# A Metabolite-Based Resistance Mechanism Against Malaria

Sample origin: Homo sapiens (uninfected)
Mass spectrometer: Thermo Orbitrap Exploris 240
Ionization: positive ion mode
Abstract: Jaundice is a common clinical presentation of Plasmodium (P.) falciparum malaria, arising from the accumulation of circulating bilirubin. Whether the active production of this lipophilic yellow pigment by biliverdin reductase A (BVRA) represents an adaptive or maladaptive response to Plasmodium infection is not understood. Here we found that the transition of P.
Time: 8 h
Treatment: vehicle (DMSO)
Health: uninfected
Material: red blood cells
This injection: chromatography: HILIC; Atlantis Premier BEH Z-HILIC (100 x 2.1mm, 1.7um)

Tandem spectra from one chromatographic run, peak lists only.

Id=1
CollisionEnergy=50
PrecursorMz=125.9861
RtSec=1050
mz = 108.0446 h = 100
mz = 93.8676 h = 65
mz = 58.0661 h = 45

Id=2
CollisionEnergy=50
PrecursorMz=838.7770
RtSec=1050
mz = 192.1139 h = 100
mz = 162.9029 h = 84
mz = 155.7517 h = 88
mz = 144.5502 h = 73

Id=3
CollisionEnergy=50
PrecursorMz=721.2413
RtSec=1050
mz = 609.8899 h = 34
mz = 468.5189 h = 37
mz = 344.2275 h = 32
mz = 294.7339 h = 35
mz = 129.1026 h = 51
mz = 129.0522 h = 29
mz = 110.0714 h = 84
mz = 86.0966 h = 67
mz = 85.0838 h = 36
mz = 84.0808 h = 100

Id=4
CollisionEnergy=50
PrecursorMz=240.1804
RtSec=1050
mz = 216.2810 h = 85
mz = 91.9668 h = 100

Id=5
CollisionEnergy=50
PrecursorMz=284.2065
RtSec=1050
mz = 135.1171 h = 85
mz = 127.3149 h = 95
mz = 56.0632 h = 100

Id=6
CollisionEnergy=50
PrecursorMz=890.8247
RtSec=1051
mz = 820.4694 h = 48
mz = 767.4495 h = 91
mz = 654.3599 h = 100
mz = 553.3093 h = 44

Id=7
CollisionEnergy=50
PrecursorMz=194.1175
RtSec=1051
mz = 194.1182 h = 59
mz = 135.0440 h = 100
mz = 107.0494 h = 30
mz = 106.1377 h = 10
mz = 58.0652 h = 27

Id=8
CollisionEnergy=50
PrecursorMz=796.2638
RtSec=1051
mz = 228.4257 h = 34
mz = 148.7802 h = 28
mz = 132.9813 h = 30
mz = 110.0714 h = 100
mz = 86.0969 h = 32

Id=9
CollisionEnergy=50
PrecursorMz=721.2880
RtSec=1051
mz = 112.1256 h = 56
mz = 110.0708 h = 90
mz = 86.0960 h = 70
mz = 84.0810 h = 100

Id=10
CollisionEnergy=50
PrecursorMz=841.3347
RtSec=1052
mz = 768.4376 h = 62
mz = 767.4428 h = 81
mz = 706.3970 h = 56
mz = 654.3542 h = 100

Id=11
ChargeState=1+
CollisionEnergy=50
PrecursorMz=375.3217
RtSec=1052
mz = 200.5503 h = 92
mz = 188.7330 h = 84
mz = 103.1030 h = 97
mz = 76.7147 h = 100

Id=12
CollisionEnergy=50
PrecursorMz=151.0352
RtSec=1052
mz = 128.0197 h = 59
mz = 82.0138 h = 57
mz = 68.9822 h = 66
mz = 45.0335 h = 100

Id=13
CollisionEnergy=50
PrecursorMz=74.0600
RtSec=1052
mz = 46.0651 h = 100

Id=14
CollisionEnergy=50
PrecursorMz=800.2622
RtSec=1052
mz = 457.9576 h = 44
mz = 435.7599 h = 43
mz = 215.0777 h = 41
mz = 110.0714 h = 100
mz = 86.0963 h = 41
mz = 84.0810 h = 81

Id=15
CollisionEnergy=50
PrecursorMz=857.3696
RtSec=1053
mz = 3800.2932 h = 94
mz = 3703.7915 h = 100
mz = 2952.5093 h = 86

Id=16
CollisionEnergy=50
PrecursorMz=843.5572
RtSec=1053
mz = 765.6004 h = 100

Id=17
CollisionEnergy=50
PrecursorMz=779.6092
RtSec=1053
mz = 632.6564 h = 51
mz = 602.0477 h = 48
mz = 470.3190 h = 54
mz = 129.1028 h = 64
mz = 86.0961 h = 61
mz = 84.0806 h = 100

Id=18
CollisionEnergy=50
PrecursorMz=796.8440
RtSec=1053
mz = 793.6342 h = 100
mz = 688.2552 h = 58

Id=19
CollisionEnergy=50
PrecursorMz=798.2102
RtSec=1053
mz = 557.7995 h = 38
mz = 447.4599 h = 34
mz = 110.0716 h = 100
mz = 97.8868 h = 35

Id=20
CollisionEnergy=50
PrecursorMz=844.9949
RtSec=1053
mz = 749.8690 h = 48
mz = 469.2675 h = 32
mz = 189.1287 h = 38
mz = 150.8702 h = 40
mz = 129.1027 h = 36
mz = 120.0809 h = 38
mz = 110.0714 h = 100

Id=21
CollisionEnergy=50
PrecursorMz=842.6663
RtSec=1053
mz = 159.8281 h = 23
mz = 129.1025 h = 32
mz = 120.0813 h = 39
mz = 110.0715 h = 100

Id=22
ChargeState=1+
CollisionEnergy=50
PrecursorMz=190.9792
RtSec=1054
mz = 105.9629 h = 100
mz = 75.4469 h = 78
mz = 66.5330 h = 67
mz = 56.9655 h = 64
mz = 54.4632 h = 65
mz = 45.5643 h = 67

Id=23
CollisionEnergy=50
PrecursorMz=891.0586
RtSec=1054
mz = 767.4454 h = 74
mz = 654.3686 h = 100
mz = 592.2955 h = 70
mz = 442.5615 h = 73

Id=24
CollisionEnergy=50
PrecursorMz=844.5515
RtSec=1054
mz = 528.7951 h = 47
mz = 336.3679 h = 41
mz = 160.9227 h = 44
mz = 120.0816 h = 45
mz = 110.0716 h = 100
mz = 93.0442 h = 44

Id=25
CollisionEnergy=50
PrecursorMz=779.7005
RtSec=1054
mz = 771.3992 h = 100
mz = 713.7539 h = 70
mz = 614.7457 h = 69
mz = 575.1729 h = 83
mz = 563.3652 h = 73
mz = 537.8641 h = 90
mz = 508.5682 h = 75
mz = 491.3211 h = 69
mz = 489.8302 h = 70
mz = 447.0441 h = 90

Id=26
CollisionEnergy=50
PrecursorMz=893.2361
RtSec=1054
mz = 390.2552 h = 24
mz = 289.9417 h = 22
mz = 129.1025 h = 29
mz = 110.0713 h = 100

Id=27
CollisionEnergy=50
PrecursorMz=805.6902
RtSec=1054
mz = 228.4211 h = 100
mz = 204.9440 h = 73
mz = 117.7527 h = 72

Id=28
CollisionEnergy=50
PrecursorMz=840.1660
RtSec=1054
mz = 693.4661 h = 94
mz = 228.4237 h = 100
mz = 157.9617 h = 100
mz = 150.1531 h = 100

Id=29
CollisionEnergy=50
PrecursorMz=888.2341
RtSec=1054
mz = 516.7751 h = 84
mz = 328.3189 h = 92
mz = 146.6655 h = 100

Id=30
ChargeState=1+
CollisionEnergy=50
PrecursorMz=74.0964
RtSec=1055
mz = 74.0964 h = 100
mz = 46.0651 h = 10

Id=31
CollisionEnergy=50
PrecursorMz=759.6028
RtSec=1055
mz = 665.7033 h = 79
mz = 651.2034 h = 79
mz = 274.9078 h = 58
mz = 129.1027 h = 65
mz = 110.0714 h = 100

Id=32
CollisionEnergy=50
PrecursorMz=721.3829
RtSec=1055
mz = 413.1633 h = 56
mz = 235.0999 h = 68
mz = 228.4292 h = 100
mz = 155.9235 h = 51
mz = 123.4411 h = 59
mz = 110.7043 h = 54
mz = 85.8382 h = 56

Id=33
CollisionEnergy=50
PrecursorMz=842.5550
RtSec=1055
mz = 441.1862 h = 47
mz = 368.6930 h = 57
mz = 210.8864 h = 53
mz = 129.1013 h = 53
mz = 110.0713 h = 100

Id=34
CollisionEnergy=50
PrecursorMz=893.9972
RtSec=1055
mz = 572.9514 h = 42
mz = 268.5158 h = 32
mz = 228.4442 h = 44
mz = 228.4185 h = 42
mz = 212.6196 h = 31
mz = 138.3795 h = 33
mz = 110.0713 h = 100
mz = 101.6653 h = 38

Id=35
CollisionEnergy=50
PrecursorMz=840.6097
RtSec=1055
mz = 148.2609 h = 23
mz = 129.1017 h = 35
mz = 110.0715 h = 100
mz = 97.7707 h = 21

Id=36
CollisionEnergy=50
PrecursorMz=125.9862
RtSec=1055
mz = 108.0441 h = 100

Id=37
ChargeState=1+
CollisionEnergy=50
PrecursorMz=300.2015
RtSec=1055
mz = 245.5421 h = 78
mz = 122.2561 h = 73
mz = 89.0601 h = 100
mz = 67.2818 h = 66
mz = 62.9322 h = 67
mz = 59.4812 h = 61

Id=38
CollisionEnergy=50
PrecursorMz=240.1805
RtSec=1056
mz = 237.6679 h = 92
mz = 228.4403 h = 100
mz = 140.0702 h = 79
mz = 94.7860 h = 89
mz = 79.1282 h = 80
mz = 63.8016 h = 72
mz = 60.5510 h = 83

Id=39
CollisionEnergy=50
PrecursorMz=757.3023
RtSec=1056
mz = 729.2997 h = 48
mz = 536.8808 h = 52
mz = 494.2845 h = 43
mz = 312.2484 h = 46
mz = 110.0717 h = 100
mz = 84.0808 h = 87

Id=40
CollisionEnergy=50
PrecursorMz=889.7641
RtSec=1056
mz = 780.0516 h = 100
mz = 219.1332 h = 86
mz = 115.8092 h = 84

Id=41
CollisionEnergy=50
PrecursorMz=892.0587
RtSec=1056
mz = 810.6874 h = 68
mz = 678.5451 h = 65
mz = 627.7255 h = 68
mz = 110.0709 h = 100

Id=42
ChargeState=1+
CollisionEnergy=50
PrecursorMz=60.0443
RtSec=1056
mz = 60.0443 h = 100
mz = 43.0178 h = 35
mz = 42.0338 h = 2

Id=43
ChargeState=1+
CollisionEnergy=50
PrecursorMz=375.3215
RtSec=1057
mz = 338.1895 h = 94
mz = 111.9606 h = 86
mz = 84.4468 h = 86
mz = 80.3545 h = 91
mz = 74.7494 h = 100
mz = 71.8494 h = 98
mz = 50.9178 h = 78
mz = 50.2917 h = 81

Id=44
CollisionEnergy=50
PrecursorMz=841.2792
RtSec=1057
mz = 2583.4988 h = 100
mz = 2582.3862 h = 80
mz = 1375.0499 h = 94

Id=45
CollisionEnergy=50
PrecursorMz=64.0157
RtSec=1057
mz = 64.0121 h = 81
mz = 62.2570 h = 100
mz = 60.7408 h = 88
mz = 60.0939 h = 82
mz = 59.5059 h = 82
mz = 58.2144 h = 88
mz = 57.6497 h = 84
mz = 55.5352 h = 79
mz = 55.0234 h = 92
mz = 54.5112 h = 84
mz = 48.9836 h = 89
mz = 46.2838 h = 86
mz = 45.1558 h = 92
mz = 43.8369 h = 82
mz = 43.7503 h = 82
mz = 42.5530 h = 84
mz = 40.7959 h = 80
mz = 40.6435 h = 90

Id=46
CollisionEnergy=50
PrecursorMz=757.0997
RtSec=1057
mz = 336.6792 h = 41
mz = 258.7735 h = 53
mz = 110.0719 h = 100
mz = 84.0806 h = 66

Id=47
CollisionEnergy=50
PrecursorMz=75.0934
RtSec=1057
mz = 47.0684 h = 100
mz = 46.0651 h = 99
mz = 42.9817 h = 35

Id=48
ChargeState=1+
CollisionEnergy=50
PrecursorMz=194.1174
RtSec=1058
mz = 194.1175 h = 50
mz = 135.0441 h = 100
mz = 107.0493 h = 31
mz = 58.0652 h = 36

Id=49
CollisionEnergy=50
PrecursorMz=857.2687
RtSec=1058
mz = 622.5992 h = 100

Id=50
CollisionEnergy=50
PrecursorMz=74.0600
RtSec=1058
mz = 74.0600 h = 6
mz = 46.0651 h = 100

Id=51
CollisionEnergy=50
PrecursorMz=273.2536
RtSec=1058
mz = 180.0815 h = 100
mz = 158.2339 h = 91
mz = 71.0692 h = 79
mz = 66.7394 h = 64

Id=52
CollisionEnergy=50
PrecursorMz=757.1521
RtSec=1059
mz = 282.0372 h = 82
mz = 228.4306 h = 100
mz = 182.6586 h = 70
mz = 116.6662 h = 83
mz = 86.0962 h = 79

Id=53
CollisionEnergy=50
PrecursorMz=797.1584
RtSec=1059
mz = 356.1670 h = 47
mz = 129.1025 h = 53
mz = 120.0811 h = 64
mz = 110.0714 h = 100
mz = 84.0806 h = 97

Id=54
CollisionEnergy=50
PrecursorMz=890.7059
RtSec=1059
mz = 4673.6387 h = 100
mz = 1186.5680 h = 83

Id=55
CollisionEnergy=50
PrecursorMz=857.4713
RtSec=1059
mz = 755.9117 h = 100

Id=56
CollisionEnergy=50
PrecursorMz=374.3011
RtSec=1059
mz = 204.1021 h = 100
mz = 197.8204 h = 99

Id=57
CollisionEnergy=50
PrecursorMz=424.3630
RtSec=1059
mz = 236.5012 h = 84
mz = 194.4259 h = 83
mz = 114.4798 h = 100
mz = 78.3740 h = 84
mz = 74.3080 h = 85
mz = 69.9299 h = 76
mz = 65.0719 h = 79
mz = 59.2297 h = 80
mz = 58.6590 h = 81
mz = 52.6535 h = 88

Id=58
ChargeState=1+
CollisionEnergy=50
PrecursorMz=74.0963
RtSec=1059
mz = 74.0964 h = 100
mz = 46.0651 h = 10

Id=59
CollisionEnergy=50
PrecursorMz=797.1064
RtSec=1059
mz = 238.0622 h = 70
mz = 188.9857 h = 60
mz = 110.0714 h = 100
mz = 84.0805 h = 67

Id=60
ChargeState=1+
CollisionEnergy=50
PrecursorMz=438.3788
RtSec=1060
mz = 208.6322 h = 81
mz = 176.9046 h = 73
mz = 138.2690 h = 74
mz = 115.4315 h = 78
mz = 89.0597 h = 100
mz = 51.7347 h = 80
